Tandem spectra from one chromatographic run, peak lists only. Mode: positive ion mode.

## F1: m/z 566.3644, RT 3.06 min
87.042[3]
89.058[31]
133.084[33]
134.087[2]
177.110[16]
221.136[6]
265.162[4]
309.189[3]
353.214[2]
547.332[72]
548.335[19]
549.338[4]
564.359[100]
566.365[6]

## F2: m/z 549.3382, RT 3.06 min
87.043[7]
89.058[77]
90.061[4]
131.068[5]
133.084[97]
134.087[6]
175.094[5]
177.110[56]
178.114[5]
221.136[18]
265.162[10]
283.173[2]
309.190[8]
327.199[3]
353.216[6]
371.226[2]
397.243[3]
415.253[2]
459.280[5]
503.305[6]
547.332[100]
549.338[6]

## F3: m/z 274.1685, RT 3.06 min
80.052[25]
83.088[2]
89.058[100]
90.060[5]
95.086[3]
102.065[22]
107.068[5]
120.075[3]
124.079[8]
133.083[75]
134.087[7]
142.087[3]
146.078[2]
146.092[2]
155.097[22]
168.105[2]
175.103[2]
177.111[29]
178.116[3]
221.134[9]
222.134[3]
238.111[3]

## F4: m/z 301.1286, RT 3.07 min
89.059[19]
115.073[13]
138.030[36]
139.038[12]
146.037[16]
147.037[60]
159.129[14]
160.043[37]
161.041[13]
182.058[36]
195.127[11]
204.071[57]
205.011[24]
235.092[13]
248.029[15]
249.040[44]
263.053[11]
277.070[18]
279.115[15]
283.181[17]
293.074[17]
301.130[100]

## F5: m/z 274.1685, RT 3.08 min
80.054[23]
89.058[100]
90.061[6]
101.900[7]
101.924[5]
102.067[44]
103.067[6]
111.070[5]
124.078[8]
128.160[5]
133.084[91]
146.090[8]
155.098[33]
175.100[8]
177.116[10]
178.123[5]
186.120[7]
191.096[5]
221.136[7]
245.923[7]
265.161[6]
274.171[25]

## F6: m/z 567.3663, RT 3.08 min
87.042[6]
89.058[62]
90.061[2]
131.068[3]
133.084[62]
134.087[5]
175.095[3]
177.110[24]
178.112[3]
221.135[7]
265.161[3]
309.190[3]
353.214[3]
503.305[3]
547.332[79]
548.335[28]
549.337[6]
564.359[100]
565.362[47]
567.370[3]

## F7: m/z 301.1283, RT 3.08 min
100.935[12]
115.073[44]
117.034[11]
119.083[29]
138.033[25]
139.035[10]
146.991[13]
147.035[25]
147.083[11]
157.097[12]
159.114[46]
160.044[28]
168.054[19]
182.061[37]
203.140[100]
204.075[11]
205.014[26]
221.149[42]
249.036[15]
249.106[11]
249.147[11]
301.130[39]

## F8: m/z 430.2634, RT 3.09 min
87.042[100]
88.047[5]
89.058[8]
133.085[27]
138.053[6]
177.113[12]
219.116[8]
238.104[5]
239.141[5]
263.152[7]
293.140[10]
313.159[3]
377.669[3]
393.080[3]
412.086[3]
413.235[75]
414.234[7]
415.197[4]
415.252[8]
423.181[4]
428.254[4]
430.266[48]

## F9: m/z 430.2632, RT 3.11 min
87.043[99]
88.046[10]
89.058[34]
102.974[6]
126.050[21]
133.082[54]
144.062[16]
160.050[6]
177.109[22]
178.114[7]
204.080[13]
221.088[7]
221.142[7]
259.088[6]
297.132[7]
340.213[12]
413.236[100]
414.235[17]
415.256[7]
416.237[7]
428.239[21]
430.262[50]

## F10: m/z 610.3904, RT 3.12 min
87.042[3]
89.058[24]
133.084[27]
134.088[2]
177.110[12]
221.136[4]
265.162[2]
591.358[46]
592.362[14]
593.364[3]
608.385[100]
610.391[7]

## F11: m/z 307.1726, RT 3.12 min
87.042[16]
89.058[100]
90.060[20]
116.065[9]
117.061[9]
123.054[9]
124.081[12]
133.083[40]
134.084[23]
138.089[13]
144.076[58]
146.060[10]
164.068[23]
166.086[46]
167.144[9]
170.076[15]
173.077[16]
177.110[43]
188.100[38]
226.078[11]
256.115[10]
305.146[24]

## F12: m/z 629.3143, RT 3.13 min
87.043[1]
111.042[1]
121.072[1]
136.119[1]
175.117[1]
187.107[1]
251.083[1]
314.187[1]
315.154[1]
315.657[1]
316.163[1]
371.149[1]
404.129[1]
519.571[1]
528.105[1]
540.264[1]
586.313[1]
589.176[1]
595.283[1]
626.272[1]
627.322[10]
629.315[100]

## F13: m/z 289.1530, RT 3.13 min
90.063[2]
115.076[2]
120.042[3]
122.097[2]
129.099[2]
151.112[2]
157.053[2]
158.017[3]
174.076[7]
175.084[62]
176.089[7]
195.115[2]
207.146[2]
223.166[3]
229.129[2]
235.169[4]
264.014[2]
264.846[2]
273.077[2]
281.913[2]
287.018[2]
289.151[100]

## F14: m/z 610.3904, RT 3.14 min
87.042[2]
89.058[25]
133.084[28]
177.110[13]
221.136[4]
265.163[3]
309.188[2]
591.358[52]
592.362[15]
593.365[3]
608.385[100]
610.390[8]

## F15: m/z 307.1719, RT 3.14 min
89.032[11]
89.057[100]
90.059[15]
107.084[31]
117.094[14]
133.084[97]
134.087[18]
139.952[16]
144.075[95]
153.081[21]
166.087[69]
177.112[41]
182.079[25]
188.108[15]
191.158[14]
221.139[38]
235.097[20]
277.186[13]
296.682[12]
305.155[24]
305.263[16]
307.167[60]

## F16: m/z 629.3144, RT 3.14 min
166.080[1]
171.118[1]
201.031[1]
352.817[1]
392.394[1]
491.086[1]
569.311[1]
627.322[32]
629.315[100]

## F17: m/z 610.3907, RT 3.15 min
87.043[2]
89.058[22]
133.084[25]
177.110[12]
221.136[4]
265.162[2]
591.359[49]
592.362[14]
593.365[3]
608.386[100]
610.390[7]

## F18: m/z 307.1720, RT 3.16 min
80.056[8]
85.062[13]
89.058[100]
90.060[11]
131.067[12]
133.083[65]
134.085[7]
144.074[32]
145.081[8]
154.129[7]
166.088[30]
175.010[7]
177.110[40]
188.097[13]
210.105[8]
219.075[9]
221.137[19]
228.196[7]
244.158[7]
291.155[7]
300.069[7]
305.249[16]

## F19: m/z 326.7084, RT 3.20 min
80.053[16]
87.043[5]
89.058[100]
102.066[10]
111.072[5]
124.079[8]
126.089[5]
133.084[78]
134.088[7]
136.074[11]
144.075[10]
146.094[7]
155.098[25]
164.068[35]
166.087[7]
177.109[46]
182.080[47]
188.102[6]
199.122[12]
221.135[19]
318.195[15]
318.695[5]

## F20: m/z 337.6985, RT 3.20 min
89.058[100]
133.084[60]
144.075[33]
145.014[12]
163.027[16]
166.089[45]
177.109[26]
188.102[48]
189.040[14]
196.083[12]
207.053[16]
210.118[20]
218.095[16]
233.069[23]
240.110[16]
251.079[23]
254.139[12]
277.096[32]
293.143[23]
315.157[31]
321.122[13]
329.186[46]

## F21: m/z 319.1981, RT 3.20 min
80.053[21]
87.043[6]
89.058[100]
90.062[5]
102.066[22]
107.069[3]
111.071[4]
124.079[27]
131.068[3]
133.084[89]
134.087[5]
146.092[12]
155.097[26]
164.103[3]
168.105[3]
177.111[36]
178.114[3]
199.123[4]
221.135[5]
265.163[2]

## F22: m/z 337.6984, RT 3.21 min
89.058[100]
133.084[60]
144.076[65]
145.015[8]
161.061[11]
166.088[50]
177.109[26]
183.074[8]
188.100[39]
189.042[16]
196.080[12]
207.052[11]
210.114[23]
218.096[11]
221.135[9]
232.126[21]
233.065[22]
240.109[13]
277.095[9]
315.154[29]
329.183[17]
329.686[16]

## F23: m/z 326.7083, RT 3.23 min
80.053[7]
83.084[5]
87.042[12]
89.057[100]
102.067[12]
103.036[5]
124.079[13]
126.089[10]
133.085[64]
136.074[16]
146.093[13]
155.097[26]
164.068[74]
165.073[13]
166.088[6]
177.111[27]
178.114[8]
182.078[65]
183.080[7]
221.132[14]
309.190[6]
318.196[9]

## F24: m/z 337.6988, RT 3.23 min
89.058[100]
126.091[8]
133.082[39]
144.074[59]
166.088[52]
177.106[20]
188.101[37]
189.040[13]
196.077[8]
207.049[12]
210.114[25]
233.067[10]
254.140[7]
271.128[13]
277.094[13]
284.133[7]
307.180[9]
309.192[7]
315.154[21]
315.658[9]
329.185[23]
329.687[20]

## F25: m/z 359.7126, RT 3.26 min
89.058[100]
133.084[69]
134.087[7]
144.075[40]
155.097[12]
166.088[56]
175.097[4]
177.110[36]
178.113[6]
188.101[38]
210.115[20]
221.138[7]
232.130[11]
233.065[7]
254.141[6]
262.123[4]
337.170[8]
340.208[4]
340.710[10]
351.200[35]
351.699[12]
352.202[4]

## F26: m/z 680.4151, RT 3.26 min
87.042[12]
89.058[82]
90.062[4]
131.068[12]
133.083[100]
134.087[8]
175.094[11]
177.110[60]
178.114[4]
219.118[4]
221.136[21]
222.143[3]
265.162[13]
309.191[11]
353.216[7]
397.242[6]
441.267[6]
485.295[4]
573.348[4]
591.357[3]
635.388[6]
680.414[52]

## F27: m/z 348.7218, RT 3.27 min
80.053[9]
87.042[6]
89.058[100]
90.061[5]
102.066[12]
111.071[4]
124.079[14]
133.084[92]
134.088[4]
144.076[8]
146.093[10]
155.097[25]
166.089[8]
177.110[56]
178.114[4]
188.101[4]
199.124[19]
221.137[21]
243.150[7]
265.163[5]
340.208[15]
340.709[4]

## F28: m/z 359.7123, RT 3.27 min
80.053[7]
89.058[100]
90.062[8]
133.084[79]
134.088[7]
144.075[45]
155.097[6]
166.089[52]
177.110[31]
188.102[48]
207.055[6]
210.116[21]
221.139[10]
232.128[10]
233.066[7]
254.140[9]
277.089[5]
337.165[7]
340.208[7]
340.710[12]
351.199[42]
351.699[10]

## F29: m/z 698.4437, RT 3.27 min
87.043[3]
89.058[28]
133.084[27]
134.087[2]
177.110[10]
221.138[3]
679.411[25]
680.414[9]
681.418[2]
696.438[100]
698.443[9]

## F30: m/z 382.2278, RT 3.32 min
87.043[4]
89.058[100]
90.062[9]
133.084[80]
134.090[6]
144.075[43]
166.088[58]
175.095[5]
177.109[31]
188.101[51]
210.115[32]
221.137[8]
232.127[24]
251.079[5]
254.140[12]
265.162[4]
276.148[5]
277.090[5]
362.722[7]
363.223[8]
373.211[43]
373.715[25]

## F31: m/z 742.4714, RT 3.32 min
87.042[4]
89.058[31]
131.068[3]
133.084[34]
134.088[3]
175.095[2]
177.110[12]
221.137[3]
723.438[19]
724.443[7]
740.464[100]
742.472[8]

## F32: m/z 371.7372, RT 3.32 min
80.054[6]
87.042[6]
89.058[100]
90.061[5]
102.066[11]
124.079[10]
133.084[100]
134.087[6]
144.076[14]
146.092[7]
155.097[28]
166.089[13]
175.093[4]
177.110[62]
178.113[5]
188.101[9]
199.124[19]
221.137[25]
243.151[5]
265.164[4]
362.222[14]
362.722[5]

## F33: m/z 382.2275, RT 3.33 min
89.058[100]
90.061[6]
133.084[66]
134.087[8]
144.075[42]
166.088[48]
177.110[35]
178.116[7]
188.101[40]
207.052[7]
210.113[32]
221.136[11]
232.126[19]
254.142[6]
276.153[6]
298.168[5]
351.197[5]
359.181[10]
362.722[5]
363.227[8]
373.214[49]
373.716[18]

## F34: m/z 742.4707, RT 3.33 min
87.043[3]
89.058[27]
133.084[27]
177.110[10]
221.137[2]
723.439[21]
724.442[7]
740.464[100]
742.474[8]

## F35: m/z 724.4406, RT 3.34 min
87.041[24]
89.058[99]
90.061[10]
117.088[6]
131.069[18]
133.084[100]
134.088[13]
135.090[6]
175.092[6]
177.110[46]
178.114[6]
221.137[16]
265.162[7]
309.192[28]
353.209[7]
397.244[11]
441.267[12]
442.277[6]
485.295[8]
529.312[7]
573.356[5]
636.398[6]

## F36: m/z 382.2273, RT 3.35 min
89.058[98]
102.065[17]
124.078[8]
133.084[90]
134.087[15]
144.074[50]
166.088[100]
175.093[13]
177.110[50]
178.116[10]
188.101[62]
199.121[9]
210.115[60]
221.135[9]
232.127[41]
233.066[15]
251.078[9]
254.137[13]
276.152[9]
373.212[89]
373.711[19]
374.213[10]

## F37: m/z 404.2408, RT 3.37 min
80.053[6]
89.058[100]
90.062[8]
133.084[79]
134.088[6]
144.075[31]
166.089[52]
177.110[49]
188.101[53]
199.123[9]
210.116[33]
221.136[15]
232.129[25]
254.141[17]
276.153[6]
277.093[7]
384.736[23]
385.239[11]
393.251[6]
395.227[63]
395.727[24]
396.230[6]

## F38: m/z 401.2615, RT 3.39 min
87.042[6]
89.058[83]
102.066[6]
133.084[100]
144.075[11]
155.097[16]
166.088[14]
177.110[51]
188.101[18]
199.124[21]
210.115[14]
221.137[32]
232.128[8]
243.149[19]
254.141[6]
265.162[13]
309.190[6]
384.235[70]
384.738[23]
392.749[18]
393.248[10]
395.225[18]

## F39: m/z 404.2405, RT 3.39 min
80.054[6]
87.041[9]
89.058[100]
90.062[7]
124.080[4]
133.083[62]
134.086[6]
144.075[28]
166.089[35]
177.110[37]
178.113[5]
188.101[37]
199.123[11]
210.115[26]
221.136[15]
232.126[17]
381.197[6]
384.737[23]
385.238[8]
393.250[8]
395.227[56]
395.725[14]

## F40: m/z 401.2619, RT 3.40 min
80.053[8]
87.043[7]
89.058[96]
102.066[7]
103.037[12]
124.078[13]
133.084[100]
144.075[12]
146.093[7]
155.097[15]
166.090[11]
177.110[68]
188.100[17]
199.125[31]
221.136[41]
243.151[30]
265.164[18]
384.234[70]
384.739[34]
392.748[21]
393.243[9]
395.228[14]

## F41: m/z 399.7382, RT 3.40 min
80.053[7]
87.042[18]
89.058[100]
102.066[18]
103.037[22]
124.079[11]
131.069[11]
133.084[100]
147.063[7]
155.098[9]
175.098[8]
177.110[69]
199.123[31]
221.136[51]
243.151[22]
265.164[18]
362.221[8]
384.236[66]
384.736[19]
385.240[7]
392.749[24]
393.249[9]

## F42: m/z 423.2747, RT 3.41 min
80.053[7]
87.042[7]
89.058[85]
124.080[11]
133.084[100]
144.075[7]
155.098[14]
166.089[11]
177.110[58]
188.101[13]
199.123[23]
210.116[11]
221.136[29]
232.132[6]
243.150[19]
265.164[11]
406.249[71]
406.751[26]
407.252[7]
414.761[29]
415.261[12]
417.240[20]

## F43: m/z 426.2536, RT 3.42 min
89.058[100]
90.062[8]
133.084[72]
134.087[11]
144.075[22]
155.096[6]
166.089[29]
177.110[39]
178.113[9]
188.100[26]
199.123[10]
210.115[27]
221.138[14]
232.128[16]
254.141[13]
265.161[6]
406.250[6]
406.749[18]
415.261[7]
417.239[46]
417.740[17]
418.242[5]

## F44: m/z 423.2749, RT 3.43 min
87.042[7]
89.058[100]
102.067[10]
124.079[9]
133.084[92]
144.075[8]
155.097[16]
166.089[14]
177.110[66]
188.101[12]
199.123[24]
210.114[8]
221.137[44]
243.151[26]
265.163[14]
406.248[91]
406.750[36]
407.251[7]
414.761[37]
415.261[15]
415.765[7]
417.239[24]

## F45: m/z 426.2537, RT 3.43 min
89.058[100]
90.062[7]
124.079[7]
133.084[87]
134.086[9]
144.075[29]
155.096[7]
166.088[42]
177.110[46]
188.101[35]
199.124[7]
210.114[36]
221.134[23]
232.129[14]
243.149[9]
254.142[14]
276.154[6]
406.750[27]
407.251[11]
415.263[13]
417.238[54]
417.741[24]

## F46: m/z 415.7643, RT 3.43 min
80.053[8]
87.043[8]
89.058[100]
90.061[7]
102.066[5]
124.079[8]
131.067[4]
133.084[96]
144.074[8]
146.091[6]
155.098[26]
166.088[8]
175.096[5]
177.110[60]
188.101[6]
195.119[5]
199.123[24]
221.137[22]
243.150[11]
265.164[7]
406.247[9]
406.748[6]

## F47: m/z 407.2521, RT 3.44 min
80.054[11]
87.041[5]
89.058[97]
90.060[5]
102.066[20]
103.038[2]
124.079[21]
131.069[5]
133.084[100]
134.088[8]
146.092[16]
155.096[26]
164.104[5]
168.105[5]
175.096[3]
177.110[51]
199.124[14]
221.138[20]
243.149[4]
371.227[2]

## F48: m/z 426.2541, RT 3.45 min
87.042[6]
89.058[100]
103.038[7]
107.068[6]
133.084[75]
144.076[25]
155.096[10]
166.089[49]
177.111[37]
178.111[9]
188.098[28]
199.123[8]
210.115[19]
217.109[8]
221.136[13]
232.129[14]
254.141[25]
276.155[9]
406.751[9]
407.253[10]
417.240[43]
417.737[12]

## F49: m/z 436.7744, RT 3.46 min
80.054[8]
87.043[13]
89.058[100]
90.063[7]
102.066[11]
124.080[12]
131.067[5]
133.084[76]
134.088[6]
155.098[18]
166.086[8]
177.110[54]
188.101[8]
199.124[22]
210.115[5]
221.136[24]
243.150[12]
265.162[12]
309.192[4]
428.262[14]
428.764[8]
435.218[18]

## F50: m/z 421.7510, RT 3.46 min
87.043[9]
89.059[100]
103.037[34]
103.073[8]
124.080[24]
131.067[10]
133.084[89]
147.062[11]
155.094[27]
168.099[18]
175.096[10]
177.109[52]
199.124[23]
221.135[27]
243.152[22]
265.163[18]
295.163[12]
406.247[39]
406.747[16]
414.762[29]
415.263[12]
420.247[56]

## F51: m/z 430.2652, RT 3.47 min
80.053[9]
87.043[13]
89.058[86]
90.061[5]
102.066[23]
103.037[4]
124.078[18]
131.067[5]
133.084[100]
134.086[4]
146.092[10]
155.097[27]
164.101[4]
175.092[5]
177.110[50]
199.124[13]
221.135[16]
243.150[7]
265.161[5]
421.755[3]
428.229[9]
428.725[3]

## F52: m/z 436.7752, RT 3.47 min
80.053[7]
87.042[8]
89.058[96]
102.066[6]
124.079[10]
131.069[6]
133.084[100]
134.088[6]
144.074[6]
155.097[23]
166.088[8]
175.095[6]
177.110[77]
188.101[8]
199.123[22]
210.113[6]
221.137[37]
243.150[19]
265.164[11]
309.187[6]
428.262[19]
428.763[8]

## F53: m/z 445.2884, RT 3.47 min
80.053[9]
87.042[10]
89.058[100]
133.084[97]
144.075[10]
155.098[10]
166.088[16]
177.110[59]
188.100[16]
199.123[27]
221.137[37]
232.128[10]
243.150[22]
254.139[10]
265.162[13]
406.248[8]
428.262[73]
428.765[17]
436.774[41]
437.276[14]
439.252[22]
439.755[8]

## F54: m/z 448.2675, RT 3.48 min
89.058[100]
90.061[8]
133.084[92]
134.088[13]
144.075[23]
166.089[30]
177.110[50]
188.101[38]
199.122[11]
210.114[31]
221.138[22]
232.127[19]
243.149[11]
254.141[21]
265.163[9]
428.269[9]
428.763[24]
429.263[9]
437.275[14]
439.253[52]
439.751[16]
440.257[8]

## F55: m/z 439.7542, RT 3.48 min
87.042[12]
89.058[100]
90.061[8]
102.066[11]
124.080[7]
131.070[7]
133.084[86]
134.089[12]
144.077[15]
155.097[13]
166.088[15]
175.094[9]
177.109[35]
178.114[10]
188.101[16]
199.123[18]
221.138[12]
222.141[4]
232.127[13]
265.162[6]
276.154[4]
428.778[4]

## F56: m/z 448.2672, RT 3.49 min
80.055[9]
87.042[9]
89.057[89]
102.064[9]
103.035[10]
133.084[100]
144.075[25]
155.098[8]
166.089[41]
177.109[42]
188.101[35]
199.124[10]
210.115[22]
221.136[24]
232.129[18]
254.141[11]
276.154[10]
428.759[14]
437.276[14]
439.254[29]
439.758[21]
440.257[9]

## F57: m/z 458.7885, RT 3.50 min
80.053[6]
87.042[13]
89.058[92]
90.061[4]
102.066[7]
124.079[5]
131.067[4]
133.084[100]
144.074[7]
155.097[19]
166.089[7]
175.094[4]
177.109[61]
188.102[7]
199.124[27]
210.114[6]
221.137[35]
243.150[11]
265.161[8]
450.275[10]
450.778[4]
457.235[18]

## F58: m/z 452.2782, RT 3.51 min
80.054[9]
87.043[14]
89.058[83]
90.061[4]
102.066[13]
103.037[12]
111.073[5]
124.080[14]
131.068[6]
133.084[100]
134.086[6]
146.092[9]
155.097[25]
177.111[48]
199.124[17]
219.122[4]
221.138[19]
222.142[4]
243.148[5]
265.161[4]
450.245[10]
450.744[10]

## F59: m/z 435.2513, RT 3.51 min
80.052[6]
89.058[89]
103.037[31]
103.077[5]
115.072[5]
131.070[11]
133.083[100]
134.087[10]
146.091[6]
147.063[6]
155.097[23]
168.105[8]
177.110[100]
178.115[7]
199.123[32]
219.121[10]
221.136[22]
243.149[19]
265.165[11]
406.252[7]
415.253[7]
428.259[7]

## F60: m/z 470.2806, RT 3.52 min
87.042[7]
89.058[100]
90.062[8]
133.083[93]
144.074[15]
166.088[13]
177.111[48]
188.102[19]
199.124[10]
210.114[15]
221.138[22]
232.128[16]
243.151[13]
254.140[11]
265.165[15]
276.153[10]
450.280[13]
450.777[22]
458.793[8]
459.290[21]
461.265[46]
461.768[17]

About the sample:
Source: Homo sapiens
Mass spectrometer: maXis
Study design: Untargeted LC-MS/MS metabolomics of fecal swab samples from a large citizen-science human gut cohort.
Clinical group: unhealthy (not otherwise specified)
Material: feces
Extract: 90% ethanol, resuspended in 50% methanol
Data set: AmericanGut3K dataset
Repository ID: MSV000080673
